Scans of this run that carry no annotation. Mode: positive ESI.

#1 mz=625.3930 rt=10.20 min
Mass;rel. int.
393.973;43
455.989;43
475.995;44
477.991;58
540.007;140
541.008;32
558.018;51
622.029;1000
623.033;273
625.392;333

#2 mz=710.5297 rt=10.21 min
Mass;rel. int.
133.087;30
158.083;42
211.150;42
215.182;35
216.925;37
229.161;30
229.202;31
243.174;52
243.211;46
277.216;31
278.177;41
321.256;39
339.267;166
340.271;72
414.302;351
415.302;32
454.286;54
598.435;29
635.500;30
636.502;30
669.402;32
707.186;36
707.591;32
710.531;1000

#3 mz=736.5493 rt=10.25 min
Mass;rel. int.
216.924;34
344.771;33
395.264;31
454.297;85
464.281;35
669.422;73
670.428;38
733.523;145
734.523;45
736.547;1000

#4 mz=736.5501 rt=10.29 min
Mass;rel. int.
80.950;56
216.924;53
417.240;102
454.294;97
455.304;47
669.413;79
670.445;36
677.517;51
679.524;35
699.494;125
733.513;44
736.548;1000

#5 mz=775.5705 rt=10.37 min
Mass;rel. int.
216.923;14
355.069;15
371.105;10
566.355;10
612.464;15
704.536;18
714.436;17
772.535;14
772.580;33
773.588;23
775.569;1000

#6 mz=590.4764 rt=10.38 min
Mass;rel. int.
90.979;41
158.969;22
348.251;122
349.255;22
361.238;22
587.546;198
588.551;76
590.475;1000

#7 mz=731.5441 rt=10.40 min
Mass;rel. int.
411.193;7
419.256;45
606.648;7
612.462;14
670.419;10
675.490;12
699.489;18
700.500;9
728.562;10
729.417;22
731.543;1000

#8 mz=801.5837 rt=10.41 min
Mass;rel. int.
218.921;9
419.253;21
681.554;14
682.548;13
740.524;18
797.993;10
801.584;1000

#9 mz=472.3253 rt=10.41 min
Mass;rel. int.
80.949;62
208.045;221
209.046;118
264.105;38
472.326;1000

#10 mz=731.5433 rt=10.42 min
Mass;rel. int.
80.950;13
87.046;10
147.080;13
158.965;11
216.925;19
361.236;11
413.194;19
419.253;37
420.253;16
593.548;10
612.452;25
669.419;12
675.504;11
676.494;14
699.479;17
728.549;32
729.422;23
731.544;1000

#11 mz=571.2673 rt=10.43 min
Mass;rel. int.
129.071;43
158.977;156
160.977;56
275.039;93
277.037;48
297.237;1000
298.240;212
299.236;45
326.270;57
571.267;86

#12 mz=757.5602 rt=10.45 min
Mass;rel. int.
216.927;9
309.276;8
419.252;45
420.256;13
474.352;6
590.467;7
699.490;9
700.508;7
701.519;14
702.519;11
757.559;1000

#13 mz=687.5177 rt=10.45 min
Mass;rel. int.
82.946;8
216.926;11
629.444;8
685.436;35
687.518;1000

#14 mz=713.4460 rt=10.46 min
Mass;rel. int.
206.891;17
355.270;16
357.281;23
419.253;16
420.261;14
460.277;13
651.503;18
673.476;40
674.481;27
675.483;28
676.496;13
711.152;12
713.444;1000

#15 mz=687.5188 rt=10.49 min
Mass;rel. int.
626.397;21
684.537;19
684.588;16
685.400;55
685.437;65
685.564;17
687.517;1000

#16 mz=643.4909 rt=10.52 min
Mass;rel. int.
357.283;11
641.369;31
641.529;11
643.492;1000

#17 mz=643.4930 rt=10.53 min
Mass;rel. int.
357.280;25
641.392;25
643.491;1000

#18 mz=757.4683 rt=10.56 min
Mass;rel. int.
166.094;20
216.923;21
218.921;17
419.252;28
699.498;64
700.500;24
701.503;41
702.512;23
755.558;29
757.469;1000

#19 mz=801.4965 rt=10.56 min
Mass;rel. int.
82.947;43
675.485;51
740.518;110
741.514;44
801.494;1000

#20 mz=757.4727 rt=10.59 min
Mass;rel. int.
216.926;23
419.255;45
699.496;27
701.509;25
701.553;25
755.465;19
755.555;25
757.470;1000

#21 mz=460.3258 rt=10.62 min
Mass;rel. int.
90.979;8
194.028;151
195.037;60
196.038;19
457.347;7
460.325;1000

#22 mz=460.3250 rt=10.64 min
Mass;rel. int.
158.964;7
194.029;168
195.036;82
196.040;14
460.325;1000

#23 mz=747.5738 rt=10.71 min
Mass;rel. int.
80.949;18
216.927;30
226.954;18
493.312;20
702.512;24
745.500;20
747.576;1000

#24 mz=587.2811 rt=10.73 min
Mass;rel. int.
129.070;47
158.977;129
160.975;61
275.040;106
277.037;54
311.253;1000
312.256;194
313.249;59
585.283;79
587.282;55

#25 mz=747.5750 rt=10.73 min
Mass;rel. int.
493.312;29
701.506;51
745.566;29
747.574;1000

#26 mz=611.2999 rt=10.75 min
Mass;rel. int.
129.071;36
158.976;120
160.975;67
275.041;102
277.036;65
337.268;1000
338.272;221
339.268;63
355.067;33
611.297;82

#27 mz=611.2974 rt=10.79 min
Mass;rel. int.
158.977;127
160.976;53
275.039;81
277.038;38
337.268;1000
338.271;173
339.270;51
611.299;62

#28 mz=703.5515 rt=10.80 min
Mass;rel. int.
216.921;21
226.948;27
355.073;67
356.068;22
417.236;22
419.254;116
420.259;36
449.304;24
701.510;385
703.546;1000

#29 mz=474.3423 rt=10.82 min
Mass;rel. int.
80.952;56
208.041;106
209.056;52
471.333;57
474.342;1000

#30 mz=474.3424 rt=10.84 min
Mass;rel. int.
208.044;131
209.047;45
471.325;26
472.332;34
474.340;1000

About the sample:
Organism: Homo sapiens
Instrument: maXis
Preparation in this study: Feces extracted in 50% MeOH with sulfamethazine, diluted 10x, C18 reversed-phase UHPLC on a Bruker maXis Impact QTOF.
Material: feces
Extract: 50% methanol
Clinical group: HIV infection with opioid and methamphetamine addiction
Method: C18 RP-UHPLC, Bruker maXis Impact
Treatment: with buffer
Title: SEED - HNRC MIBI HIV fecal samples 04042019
